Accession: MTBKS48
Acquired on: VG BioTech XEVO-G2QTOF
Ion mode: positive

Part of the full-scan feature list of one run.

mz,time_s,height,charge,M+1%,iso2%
396.053,61,1.8e3,-,-,-
555.135,61,1.1e3,1,27,-
72.081,62,1.7e3,1,5,-
325.109,62,1.2e3,-,-,-
263.088,65,1.4e3,-,-,-
325.113,65,1.4e3,-,-,-
275.993,67,1.1e3,-,-,-
263.088,70,1.1e3,-,-,-
118.086,75,2.3e3,-,-,-
212.059,77,6.7e3,-,-,-
182.031,85,1.1e3,-,-,-
302.135,86,2.0e3,-,-,-
124.039,87,1.4e3,-,-,-
196.047,100,1.2e3,1,14,-
211.964,102,1.2e3,1,12,-
129.018,105,2.1e3,1,6,-
201.957,105,1.0e3,1,7,-
139.003,106,2.1e3,-,-,-
196.047,108,1.8e3,-,-,-
303.951,108,1.3e3,-,-,-
211.965,109,1.2e3,1,11,-
182.081,109,2.3e3,-,-,-
326.968,109,1.5e3,-,-,-
411.010,111,1.3e3,1,26,-
359.102,112,1.8e3,-,-,-
128.053,112,1.6e3,-,-,-
360.102,112,1.1e3,-,-,-
332.139,112,9.9e2,1,14,-
196.047,112,2.5e4,1,10,-
132.048,112,1.6e3,1,15,-
360.095,112,1.1e3,-,-,-
795.149,112,1.0e3,1,37,-
358.100,112,1.1e4,-,-,-
198.043,112,2.6e3,-,-,-
146.064,112,1.9e3,-,-,-
130.050,112,5.4e3,-,-,-
241.158,113,1.0e3,-,-,-
213.124,114,1.1e3,-,-,-
241.156,114,1.0e3,-,-,-
147.045,114,3.5e3,1,9,-
165.055,114,1.3e4,1,11,-
136.076,115,7.7e3,1,11,-
119.049,115,1.5e3,-,-,-
113.035,115,1.1e3,-,-,-
182.082,115,1.8e4,1,12,-
123.044,115,2.5e3,1,12,-
332.135,115,2.0e3,-,-,-
307.085,115,1.7e3,1,32,7
121.065,116,3.0e3,-,-,-
136.062,117,5.1e3,1,13,-
268.105,117,1.1e4,1,14,-
210.063,120,2.0e3,-,-,-
372.116,121,2.0e3,-,-,-
86.097,121,4.9e3,-,-,-
132.102,121,2.3e4,1,8,1
158.962,124,1.2e3,1,8,-
180.089,125,3.3e3,-,-,-
124.040,127,1.1e3,-,-,-
306.102,129,2.7e4,1,16,7
144.048,129,8.7e3,-,-,-
178.126,129,1.0e3,-,-,-
145.051,129,1.2e3,-,-,-
146.060,130,1.3e3,-,-,-
209.045,135,4.9e3,-,-,-
180.066,135,3.1e3,-,-,-
226.072,135,7.6e3,-,-,-
164.071,135,1.9e3,-,-,-
210.077,135,3.0e3,1,12,-
165.059,136,1.1e3,1,16,10
147.048,137,3.1e3,-,-,-
247.129,139,1.0e3,1,15,-
236.132,141,1.0e3,-,-,-
166.087,142,3.8e4,1,12,-
149.060,142,3.0e3,1,11,-
103.054,142,1.6e3,-,-,-
120.081,143,5.0e4,1,10,-
131.050,143,3.6e3,-,-,-
240.052,145,1.6e4,1,13,1
252.074,145,1.7e3,-,-,-
124.040,145,1.0e3,-,-,-
384.117,145,3.5e3,-,-,-
439.219,149,1.1e3,1,44,-
220.120,151,2.9e3,-,-,-
192.142,153,7.6e3,-,-,-
158.082,154,1.3e3,-,-,-
392.102,156,7.0e3,1,21,8
238.094,158,1.4e3,-,-,-
130.065,158,1.3e3,-,-,-
158.962,161,1.5e3,-,-,-
335.111,161,1.1e3,-,-,-
485.119,163,1.7e3,-,-,-
298.098,163,2.8e3,-,-,-
136.062,163,1.3e3,-,-,-
392.149,168,2.5e3,-,-,-
146.060,170,6.3e3,-,-,-
159.092,170,1.9e3,1,11,-
188.071,171,6.8e4,1,15,1
144.081,171,1.1e3,-,-,-
205.098,171,1.4e4,1,13,1
277.167,172,1.4e3,-,-,-
180.051,174,1.4e3,-,-,-
191.034,174,1.5e3,-,-,-
132.052,175,1.6e3,-,-,-
378.039,175,1.1e3,-,-,-
163.076,175,3.5e3,1,12,-
131.049,175,1.1e4,-,-,-
161.060,183,1.6e3,1,17,-
277.167,184,2.8e3,-,-,-
252.110,184,7.0e3,1,15,11
202.127,184,2.4e3,-,-,-
184.116,184,9.9e2,-,-,-
414.162,184,2.5e3,-,-,-
130.065,186,5.4e3,-,-,-
369.113,186,4.3e3,-,-,-
207.060,186,2.0e4,1,14,6
611.164,187,1.8e3,-,-,-
449.112,187,2.1e3,-,-,-
757.219,188,2.9e3,1,37,10
449.108,188,2.6e3,1,23,-
611.160,189,2.9e3,1,36,8
193.050,189,2.2e3,1,10,-
219.101,193,2.4e3,-,-,-
1138.287,194,1.3e3,1,40,-
1137.290,195,2.8e3,-,-,-
369.124,195,1.0e3,1,24,-
147.044,195,3.3e3,-,-,-
369.114,195,1.2e3,-,-,-
155.070,195,2.3e3,-,-,-
123.043,195,1.5e3,-,-,-
165.054,195,1.4e3,1,14,-
1138.297,196,1.6e3,-,-,-
443.093,196,1.0e3,-,-,-
369.115,196,1.0e3,-,-,-
411.120,197,1.1e3,-,-,-
410.107,197,1.1e3,-,-,-
433.112,197,2.3e4,1,26,-
287.054,197,1.4e3,-,-,-
595.165,197,2.4e4,1,32,-
741.223,197,2.2e4,1,38,-
887.276,197,1.8e3,1,45,11
597.170,198,2.2e3,-,-,-
435.117,198,1.5e3,-,-,-
742.232,201,1.1e3,-,-,-
224.068,202,1.9e3,-,-,-
207.065,202,2.7e4,1,15,-
225.076,202,5.1e3,1,15,3
175.039,202,2.9e3,-,-,-
440.039,202,1.1e3,-,-,-
449.107,203,2.2e3,1,25,6
1257.351,205,1.9e3,1,79,36
179.071,206,1.1e3,-,-,-
193.126,206,3.1e3,1,12,-
443.094,207,1.3e3,-,-,-
450.108,207,1.1e3,-,-,-
147.044,208,4.2e3,-,-,-
165.054,208,3.3e3,1,11,-
225.076,208,6.5e3,1,12,-
612.164,208,3.3e3,1,25,5
611.161,209,1.1e4,-,-,-
137.059,209,1.1e3,-,-,-
449.108,209,8.1e3,-,-,-
450.112,209,1.8e3,1,25,-
399.122,211,1.8e3,1,25,10
160.076,211,4.6e3,-,-,-
611.171,212,1.3e3,-,-,-
237.070,212,5.6e3,-,-,-
207.138,213,4.4e3,-,-,-
209.154,213,1.1e3,-,-,-
303.053,214,1.0e3,1,21,-
233.084,214,1.3e3,1,19,-
1343.352,214,1.8e4,1,70,-
492.157,214,1.1e3,1,27,-
492.152,214,1.3e3,-,-,-
1345.360,215,5.9e3,1,34,-
145.053,216,1.1e3,-,-,-
339.111,217,1.0e3,-,-,-
160.076,217,4.5e3,1,11,-
235.181,218,4.2e4,1,18,-
207.066,218,3.8e3,-,-,-
354.117,219,1.1e3,1,23,7
325.056,220,1.3e3,1,36,14
193.049,220,1.2e3,-,-,-
172.097,221,4.5e3,-,-,-
435.118,222,2.2e3,-,-,-
596.170,222,1.2e4,-,-,-
287.055,222,3.9e3,1,20,-
595.166,222,3.6e4,-,-,-
433.112,222,3.2e4,1,26,-
597.170,223,3.3e3,-,-,-
162.055,223,1.2e3,-,-,-
450.108,224,1.6e3,-,-,-
449.107,225,8.6e3,1,29,7
464.118,226,1.2e3,-,-,-
463.123,226,6.4e3,1,24,6
625.177,226,9.4e3,1,31,-
449.111,228,1.4e3,1,26,-
287.055,228,2.6e3,-,-,-
219.102,231,1.5e3,1,19,-
158.961,235,1.5e3,-,-,-
433.113,239,8.4e4,-,-,-
287.056,239,4.8e3,-,-,-
579.172,239,3.7e4,1,31,9
434.116,239,2.0e4,-,-,-
207.138,240,1.2e3,-,-,-
435.119,240,4.7e3,1,14,-
976.243,240,1.1e3,-,-,-
975.240,241,2.1e3,-,-,-
323.127,241,1.2e3,-,-,-
311.128,241,1.9e3,-,-,-
130.065,242,3.5e3,-,-,-
503.190,242,1.7e3,-,-,-
399.121,242,2.4e3,-,-,-
160.076,242,6.1e3,-,-,-
145.052,242,1.8e3,-,-,-
205.044,242,1.6e3,-,-,-
237.069,242,5.2e3,1,17,-
205.042,242,1.4e3,-,-,-
206.051,242,1.8e3,-,-,-
975.251,243,1.1e3,-,-,-
177.048,243,1.1e3,-,-,-
463.122,243,5.0e3,1,23,6
609.180,243,2.1e3,-,-,-
219.101,244,6.7e3,-,-,-
206.081,244,9.9e2,-,-,-
220.105,244,1.2e3,1,16,-
460.122,244,3.1e3,-,-,-
355.117,249,3.0e3,-,-,-
325.106,249,1.6e3,1,21,-
158.961,249,1.6e3,-,-,-
155.070,250,1.6e3,1,11,-
457.108,250,1.2e3,1,33,-
177.053,253,1.0e3,-,-,-
1075.160,254,1.3e3,-,-,-
225.076,254,2.9e3,1,15,-
323.076,254,5.0e3,1,23,-
341.084,254,3.0e3,-,-,-
207.065,254,1.4e5,1,14,2
175.039,254,1.6e4,1,15,-
340.079,254,7.1e3,-,-,-
681.165,254,1.5e3,-,-,-
119.049,255,1.5e3,-,-,-
331.117,255,1.6e3,-,-,-
649.125,255,1.1e3,-,-,-
147.044,255,7.8e3,1,12,-
517.133,255,2.5e3,1,31,-
383.112,255,2.1e3,-,-,-
813.152,255,2.4e3,1,38,-
325.056,255,1.7e3,-,-,-
155.070,255,1.2e3,-,-,-
239.092,255,1.1e4,-,-,-
457.109,255,2.7e3,-,-,-
513.102,255,2.5e3,-,-,-
1181.297,255,2.1e3,-,-,-
647.124,255,1.2e4,1,34,8
137.059,255,1.1e3,-,-,-
179.070,256,4.0e3,1,15,-
464.211,256,2.6e3,-,-,-
240.095,256,1.9e3,-,-,-
441.136,256,1.8e3,-,-,-
679.149,256,1.1e3,1,48,-
436.179,256,1.5e3,-,-,-
561.159,256,1.1e3,-,-,-
1182.298,256,1.2e3,1,36,-
1181.275,257,1.2e3,1,44,-
379.095,258,1.5e3,1,27,-
379.041,259,1.2e3,1,13,-
648.124,262,1.1e3,-,-,-
114.037,263,1.0e3,-,-,-
158.961,266,1.6e3,-,-,-
191.143,267,1.7e3,-,-,-
207.138,267,1.3e3,-,-,-
203.110,269,1.3e3,-,-,-
647.127,271,1.1e3,-,-,-
176.110,275,1.0e3,-,-,-
197.118,276,1.9e3,-,-,-
158.962,277,1.6e3,-,-,-
576.183,279,2.2e3,-,-,-
575.176,280,9.2e3,1,36,-
465.096,280,8.2e3,1,28,-
207.065,280,4.6e3,-,-,-
192.066,281,2.4e3,-,-,-
186.958,285,1.1e3,-,-,-
191.143,291,1.1e3,-,-,-
369.118,295,4.6e3,-,-,-
370.122,295,1.1e3,-,-,-
207.065,295,3.8e3,1,18,-
793.329,295,2.3e3,1,49,-
351.108,295,1.7e3,1,26,-
209.154,296,1.4e3,1,26,-
191.143,297,1.1e3,-,-,-
191.144,300,2.1e3,-,-,-
207.066,303,1.1e3,-,-,-
736.309,305,3.6e3,1,32,-
620.273,305,1.6e3,1,43,-
619.278,306,6.3e3,1,38,11
601.267,306,1.1e3,-,-,-
620.268,306,1.0e3,-,-,-
575.289,306,1.2e3,-,-,-
736.319,306,1.2e3,-,-,-
573.271,307,1.4e3,1,42,-
355.117,308,1.0e3,-,-,-
337.111,308,1.1e3,-,-,-
325.109,309,2.4e3,-,-,-
337.107,309,1.4e3,-,-,-
535.182,316,2.7e3,-,-,-
222.150,316,2.4e3,-,-,-
207.066,316,1.6e3,-,-,-
517.172,317,2.7e3,-,-,-
575.178,317,1.8e3,1,32,-
575.178,321,1.2e3,-,-,-
161.096,325,1.1e3,-,-,-
572.265,325,1.5e3,-,-,-
525.197,327,1.2e3,1,36,18
535.180,327,1.6e3,1,40,-
191.144,327,3.1e3,-,-,-
535.184,327,1.8e3,-,-,-
327.208,330,1.1e3,-,-,-
339.217,333,1.1e3,-,-,-
321.207,333,1.1e3,-,-,-
191.144,338,1.0e3,1,16,-
321.207,360,2.8e3,-,-,-
339.217,361,2.2e3,-,-,-
600.296,361,2.1e3,-,-,-
201.049,367,2.1e3,1,16,7
349.237,382,3.5e3,-,-,-
367.246,392,1.1e3,-,-,-
349.237,392,2.4e3,-,-,-
367.248,393,1.2e3,-,-,-
490.257,395,1.3e3,-,-,-
533.299,395,9.9e2,-,-,-
532.303,397,5.7e3,1,34,9
378.298,400,1.5e3,-,-,-
378.300,400,1.9e3,1,31,-
378.299,402,1.5e3,-,-,-
351.253,408,1.3e3,-,-,-
181.122,411,4.5e3,1,13,-
349.236,414,1.0e3,-,-,-
351.252,416,1.1e3,-,-,-
181.123,424,3.4e3,-,-,-
291.196,427,1.2e3,-,-,-
158.962,431,1.1e3,1,11,-
291.196,450,3.1e3,-,-,-
534.318,453,1.2e3,1,35,-
149.025,457,1.0e3,-,-,-
247.170,458,1.6e3,1,20,-
265.181,458,3.0e3,-,-,-
247.172,458,1.5e3,1,22,-
233.191,462,1.3e3,1,14,-
490.293,463,1.2e3,1,35,-
209.061,466,2.0e3,-,-,-
490.292,473,1.4e3,-,-,-
349.237,477,1.0e3,-,-,-
349.235,485,1.7e3,-,-,-
349.238,487,1.2e3,-,-,-
275.201,503,1.4e3,-,-,-
293.211,504,1.3e3,1,29,-
275.197,504,1.1e3,-,-,-
275.200,504,1.6e3,1,22,-
353.269,512,2.9e3,-,-,-
476.273,517,1.0e3,-,-,-
364.322,517,1.4e3,1,23,-
364.319,518,1.1e3,-,-,-
519.329,519,1.7e3,-,-,-
518.324,519,4.7e3,-,-,-
353.268,524,2.8e3,-,-,-
261.221,524,9.9e2,-,-,-
293.212,525,9.2e3,1,22,-
257.190,525,1.4e3,1,23,-
275.201,526,1.2e4,1,24,-
477.280,528,1.3e3,-,-,-
476.277,528,4.5e3,-,-,-
518.324,530,2.3e4,1,32,6
492.272,532,1.0e3,-,-,-
277.218,541,1.5e3,-,-,-
613.416,543,1.0e3,-,-,-
613.410,546,2.5e3,1,44,-
278.219,548,9.9e2,-,-,-
351.252,548,1.9e3,-,-,-
277.216,548,4.3e3,-,-,-
478.292,554,1.6e3,-,-,-
520.339,557,5.1e3,-,-,-
521.342,558,1.5e3,-,-,-
111.020,561,1.9e3,-,-,-
275.201,562,1.4e3,-,-,-
327.079,565,1.5e3,-,-,-
342.338,567,1.0e3,-,-,-
478.294,567,6.9e3,-,-,-
275.201,567,2.4e3,-,-,-
479.297,568,1.9e3,-,-,-
520.341,569,2.4e4,1,32,7
326.379,569,1.4e3,-,-,-
313.274,576,2.0e3,-,-,-
311.258,576,2.2e3,-,-,-
331.285,577,1.5e3,1,27,-
112.018,578,1.0e3,-,-,-
233.189,583,1.2e3,-,-,-
313.274,583,1.2e3,-,-,-
325.236,584,1.0e3,-,-,-
233.192,584,1.5e3,-,-,-
496.340,586,2.8e3,-,-,-
